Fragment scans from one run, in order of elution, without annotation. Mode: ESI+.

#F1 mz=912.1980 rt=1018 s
strong (>30%): 283.0199
medium (5-30%): 284.0234 285.0244 341.3057 342.3099 629.5442 651.5244
weak (<5%): 203.0534 265.0099 343.3127 627.5366 628.5418 649.5166 650.5212 652.5291 669.5259

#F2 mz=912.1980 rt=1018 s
strong (>30%): 650.5497 651.5290
medium (5-30%): 282.9783 283.9903 629.5711 649.5311 652.5224 876.4805 877.1608
weak (<5%): 284.9357 355.0164 429.0878 431.1078 627.4586 628.5966 669.6088 787.1543 859.2239 875.0953 893.6172

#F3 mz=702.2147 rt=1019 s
strong (>30%): 184.0575 684.5927 685.4969
medium (5-30%): 185.2232 227.2374 353.2215 371.1384 373.1702 445.0265 503.3073 597.6921 617.3445 641.7682 642.5363 644.3855 667.3515 683.7438
weak (<5%): 177.0687 309.1165 355.1328 369.1440 370.0485 380.8785 429.3141 485.5756 581.0731 616.7167 670.7225

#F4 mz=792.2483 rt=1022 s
strong (>30%): 505.0375 743.0893
medium (5-30%): 371.1822 373.0616 429.0800 430.1051 431.0146 445.0651 447.1606 503.0909 504.0676 521.0834 741.9142 757.1370
weak (<5%): 281.0707 282.1765 283.0615 355.0658 356.2742 357.0794 372.1798 446.1016 520.0870 727.1807

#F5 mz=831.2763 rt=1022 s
strong (>30%): 184.0592 683.5374 711.5452 745.9177 770.9955 771.7484
medium (5-30%): 281.0196 382.2615 470.2932 475.1069 502.9598 513.1802 551.0332 557.2433 577.4852 585.3024 689.4109 697.4687 713.7086 725.4599 729.5872 743.0236 772.4522 773.5505 788.5591 795.4394 813.4638 814.7477

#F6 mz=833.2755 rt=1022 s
strong (>30%): 508.5215 712.9023 745.5072 748.5820 772.5648 773.3118 774.3809 797.4301 814.4908 815.1854 815.8092 816.6360
medium (5-30%): 255.0813 389.1674 507.4772 547.4225 621.5433 647.5200 657.5803 703.5433 711.3828 713.5889 742.1737 759.3604 765.9294 775.7865 789.6315 801.6874

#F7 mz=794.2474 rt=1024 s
strong (>30%): 745.1849
medium (5-30%): 357.0361 373.1592 431.1375 432.0352 432.9999 447.1602 504.4047 505.0624 506.1617 507.1739 521.0714 523.1613 743.0158 744.2545 759.2424
weak (<5%): 281.1902 282.0692 283.0203 355.0888 356.2469 374.1215 430.2068 448.1722 449.1059 503.1456 520.2045 522.0737

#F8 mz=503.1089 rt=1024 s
strong (>30%): 149.0453 281.0520 299.0625 415.0379
medium (5-30%): 147.0662 167.0559 221.0850 239.0954 326.9668 341.0192 344.9774 359.0305

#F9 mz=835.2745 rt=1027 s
strong (>30%): 207.8569 649.4959 650.6034 747.6929 748.5233
medium (5-30%): 184.1611 325.2084 389.3774 413.4760 432.0724 514.3178 515.2792 545.7042 563.3743 587.4570 627.5104 689.4124 716.5826 745.3633 749.9785 775.2481 799.9518 803.4730 817.5476 818.6266 819.3384 820.6655 825.0051

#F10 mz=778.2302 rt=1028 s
strong (>30%): 281.0521 341.0189 355.0710
medium (5-30%): 146.9822 149.0449 223.0639 225.0446 266.9991 285.0104 299.0623 359.0292 371.1023 429.0901 595.4786
weak (<5%): 157.8189 207.0321 263.0817 274.3257 275.0764 300.0259 307.8319 414.1219 708.7429

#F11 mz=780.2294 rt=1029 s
strong (>30%): 184.0169 355.0366 371.1154 372.0988 373.0939 445.1101 446.0880 447.1271
medium (5-30%): 223.0437 225.0529 269.0773 281.1310 283.0372 297.1236 299.1090 341.0551 343.0751 356.0833 357.1243 429.0782 430.1340 431.0745 519.2362 520.1749 521.1299 720.5320
weak (<5%): 207.0493 342.1403

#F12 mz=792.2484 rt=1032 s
strong (>30%): 505.0924 743.1834
medium (5-30%): 355.1682 371.1679 373.1252 429.0737 430.1168 431.0670 446.0938 447.0794 503.0708 504.1165 521.2384 741.7334 757.2666
weak (<5%): 280.9814 283.1538 372.2065 445.2792 519.1063 520.0510 711.1525

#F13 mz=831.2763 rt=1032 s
strong (>30%): 770.6478 771.4919 772.5129
medium (5-30%): 184.0595 296.0047 385.3470 411.1807 478.5246 504.2914 539.2585 614.5112 641.3062 647.4905 672.4002 673.4796 688.4629 689.4452 726.4254 739.5594 743.9624 746.0366 756.8564 761.1074 763.7529 769.5899 784.9559 795.7593 813.4218

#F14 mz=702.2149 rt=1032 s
strong (>30%): 595.1136 667.1812 685.5258
medium (5-30%): 184.1703 563.0275 579.2074 593.9965 641.6903 651.2297 684.4492
weak (<5%): 212.0919 371.1357 469.3650 503.5524 508.4569 557.2326 580.8368 617.1621 644.3621 665.9846 669.3661 683.2606 686.2105

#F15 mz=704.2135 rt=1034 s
strong (>30%): 581.1688 596.3890 597.1436 669.2472 695.6672
medium (5-30%): 184.0229 267.2741 269.2808 357.2613 486.2906 504.3689 525.0730 560.9792 564.9466 569.1544 595.5078 597.8647 614.3713 619.2358 620.9375 643.5751 653.1884 668.4777 672.5109 684.7233 686.1155 687.0194 687.6943

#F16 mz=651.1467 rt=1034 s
strong (>30%): 149.0453 221.0850 341.0188 400.9856 475.0049
medium (5-30%): 147.0661 167.0557 207.0328 225.0436 239.0957 266.9999 281.0519 285.0105 299.0629 355.0709 359.0297 418.9972
weak (<5%): 324.9873 326.9679 344.9818 415.0355 429.0893 458.9716 489.0586

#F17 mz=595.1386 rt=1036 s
strong (>30%): 474.9630 563.0262 578.9971
medium (5-30%): 341.0580 401.1112 490.0555 491.0368 492.1587 563.7460 577.2761 586.0741
weak (<5%): 401.9734 403.1244 404.3875 489.1307 507.1357 510.0275 537.2717 559.2687 576.4684

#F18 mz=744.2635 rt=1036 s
strong (>30%): 341.0191 355.0712 359.0299
medium (5-30%): 149.0455 221.0851 223.0643 225.0439 266.9999 281.0522 285.0108 299.0630 371.1030 429.0903
weak (<5%): 146.9832 147.0659 184.0742 207.0335 239.0962 400.9928 415.0433

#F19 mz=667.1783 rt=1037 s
strong (>30%): 607.2756 609.3965 651.0151 659.0259
medium (5-30%): 181.2297 184.2146 309.2394 349.3698 363.3486 401.1272 411.3869 475.2454 489.1589 493.8470 546.9854 551.2817 577.4946 579.2556 582.8604 623.1784 631.7200 632.5236 635.4974 636.8871 637.7523 648.7624 649.5164 658.3245

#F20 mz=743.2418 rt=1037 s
strong (>30%): 146.9821 537.4819 559.4562
medium (5-30%): 147.9861 148.9862 444.3130 474.9822 535.4738 536.4794 557.4604 558.4578 560.4603 683.4571
weak (<5%): 91.9713 97.9216 104.8956 108.8961 118.0533 199.0745 217.9966 267.0446 360.1874 384.2021

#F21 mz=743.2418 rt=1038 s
strong (>30%): 683.4576
medium (5-30%): 559.5544 619.4770 682.5599 684.4680 725.4328
weak (<5%): 558.4661 639.1909

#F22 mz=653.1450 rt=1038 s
strong (>30%): 149.0453 221.0850 402.9833 477.0042
medium (5-30%): 147.0661 151.0418 207.0325 222.0854 223.0811 225.0431 239.0952 240.0969 281.0526 283.0515 285.0089 299.0631 341.0188 342.0186 343.0149 355.0701 357.0689 359.0309 361.0267 400.9836 401.9857 420.9940 475.0018 476.0011

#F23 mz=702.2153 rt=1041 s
strong (>30%): 595.2082 667.0963
medium (5-30%): 184.1889 579.1321 594.3995 651.1453 684.6312 685.5616
weak (<5%): 371.0687 432.1940 437.4196 441.2119 495.7063 503.5747 509.6709 511.3960 563.0252 606.1857 626.6677 641.4564 649.9306 683.7495 686.1702 693.6783

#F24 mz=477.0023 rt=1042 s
strong (>30%): 477.0024
medium (5-30%): 192.1149 459.9667 460.9719
weak (<5%): 91.0580 208.1879 234.8301 267.1190 272.1157 403.3730 436.2141 451.7215

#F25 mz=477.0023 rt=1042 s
strong (>30%): 459.2376 460.2082
medium (5-30%): 155.1909 213.1132 234.0202 290.3130 307.3211 318.2510 329.1788 333.3488 345.3830 379.4429 418.4689 421.2785 423.4905 433.0337 442.4158 460.9280 468.3807
weak (<5%): 139.1758 169.1877 317.2410 353.3772 416.7133 419.3163 444.3268 447.2488 461.9441

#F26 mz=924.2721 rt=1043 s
strong (>30%): 281.0519 341.0189 355.0709 359.0298
medium (5-30%): 149.0453 221.0851 223.0642 225.0433 266.9996 285.0105 299.0625 415.0358 429.0898
weak (<5%): 147.0660 207.0333 371.1021

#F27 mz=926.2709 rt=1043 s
strong (>30%): 266.9999 281.0524 285.0101 341.0188 343.0156 355.0709 356.0715 357.0687
medium (5-30%): 91.0925 149.0450 221.0848 223.0645 225.0434 267.9990 268.9971 282.0524 283.0479 286.0111 287.0080 299.0621 342.0193 359.0292 360.0305 361.0269 378.2459 429.0904 453.1520 867.7904

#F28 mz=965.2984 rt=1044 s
strong (>30%): 740.7659 741.7482 743.1160 880.4808 926.7797 947.6428
medium (5-30%): 282.2104 436.3598 451.2661 576.5886 623.3420 652.6984 708.5189 727.3494 739.6362 776.5189 791.7888 806.7455 822.6859 823.8418 867.3705 879.5422 897.5190 915.9412 923.1870 929.6206 946.7395 949.0709

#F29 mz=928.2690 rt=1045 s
strong (>30%): 893.0366
medium (5-30%): 355.0650 356.1380 357.1558 372.1293 373.1560 429.1047 430.1002 431.0977 432.0722 433.0734 447.1448 505.1600
weak (<5%): 358.1469 359.1613 371.0827 374.1274 445.1590 446.1550 448.1764 449.2056 506.1943 507.2054 654.0983 655.1621 877.0953 890.8109 891.5725

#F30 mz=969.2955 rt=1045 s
strong (>30%): 523.1937 740.6231 815.1652 819.6109 845.3890 883.5199 951.4952
medium (5-30%): 301.0192 371.0854 448.3895 449.0009 458.9911 621.5266 624.2809 653.1168 666.5021 707.8652 742.5732 747.3809 815.9100 825.5276 859.1484 870.5388 880.9762 909.1365 911.3909 952.9545 954.0571

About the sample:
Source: Homo sapiens
Acquired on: LTQ Velos ETD
Run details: clinical group: reference population (no known metabolic disease); method: lipidomics LC-MS/MS positive mode; material: cerebrospinal fluid
Project: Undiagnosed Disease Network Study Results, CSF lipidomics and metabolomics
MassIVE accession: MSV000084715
